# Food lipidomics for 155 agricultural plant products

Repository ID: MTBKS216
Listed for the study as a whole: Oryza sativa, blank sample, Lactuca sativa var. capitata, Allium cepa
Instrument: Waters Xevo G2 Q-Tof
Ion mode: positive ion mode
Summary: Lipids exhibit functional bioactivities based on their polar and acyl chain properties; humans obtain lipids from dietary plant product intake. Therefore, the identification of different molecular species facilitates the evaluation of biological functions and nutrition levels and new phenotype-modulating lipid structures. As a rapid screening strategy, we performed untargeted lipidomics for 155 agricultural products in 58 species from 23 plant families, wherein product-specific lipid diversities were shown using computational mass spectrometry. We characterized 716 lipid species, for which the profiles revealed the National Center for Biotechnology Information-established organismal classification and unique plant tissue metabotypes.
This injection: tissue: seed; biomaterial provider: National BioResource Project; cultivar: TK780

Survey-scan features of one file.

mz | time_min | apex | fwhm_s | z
873.767 | 11.99 | 2.1e3 | 1 | -
902.814 | 11.99 | 1.9e3 | 2 | -
895.749 | 11.99 | 1.2e3 | 2 | -
870.755 | 11.99 | 8.8e2 | 1 | 1
309.224 | 11.99 | 7.8e2 | 3 | -
211.138 | 11.99 | 7.5e2 | 1 | -
225.110 | 11.99 | 6.6e2 | 2 | -
226.176 | 11.99 | 6.1e2 | 2 | -
449.338 | 11.99 | 1.1e3 | 5 | -
255.163 | 11.99 | 8.1e2 | 2 | -
163.133 | 11.99 | 5.8e2 | 5 | -
129.103 | 12.00 | 1.7e3 | 4 | -
239.126 | 12.00 | 1.6e3 | 2 | -
1057.989 | 12.00 | 6.7e2 | 5 | -
193.144 | 12.00 | 1.2e3 | 4 | -
169.091 | 12.00 | 1.0e3 | 3 | -
894.752 | 12.01 | 1.0e3 | 2 | -
260.154 | 12.01 | 7.2e2 | 1 | -
128.109 | 12.01 | 7.2e2 | 2 | -
1044.968 | 12.01 | 6.2e2 | 2 | -
913.774 | 12.01 | 8.9e2 | 2 | -
1197.100 | 12.02 | 2.2e3 | 3 | -
427.377 | 12.02 | 1.7e3 | 6 | -
849.764 | 12.02 | 9.0e2 | 1 | -
875.795 | 12.02 | 7.3e2 | 1 | -
188.956 | 12.02 | 1.7e3 | 7 | -
872.764 | 12.03 | 2.4e3 | 4 | -
444.404 | 12.03 | 1.0e3 | 4 | -
211.133 | 12.03 | 7.7e2 | 7 | -
101.059 | 12.03 | 5.8e2 | 5 | -
251.185 | 12.03 | 2.0e3 | 5 | -
1198.117 | 12.03 | 1.1e3 | 3 | -
1198.141 | 12.03 | 1.4e3 | 5 | -
485.421 | 12.03 | 7.8e2 | 2 | -
155.108 | 12.03 | 7.1e2 | 5 | -
848.766 | 12.04 | 7.4e2 | 9 | -
193.143 | 12.05 | 1.2e3 | 9 | -
371.314 | 12.05 | 9.4e2 | 8 | -
338.340 | 12.05 | 8.8e2 | 3 | -
171.144 | 12.05 | 7.9e2 | 2 | -
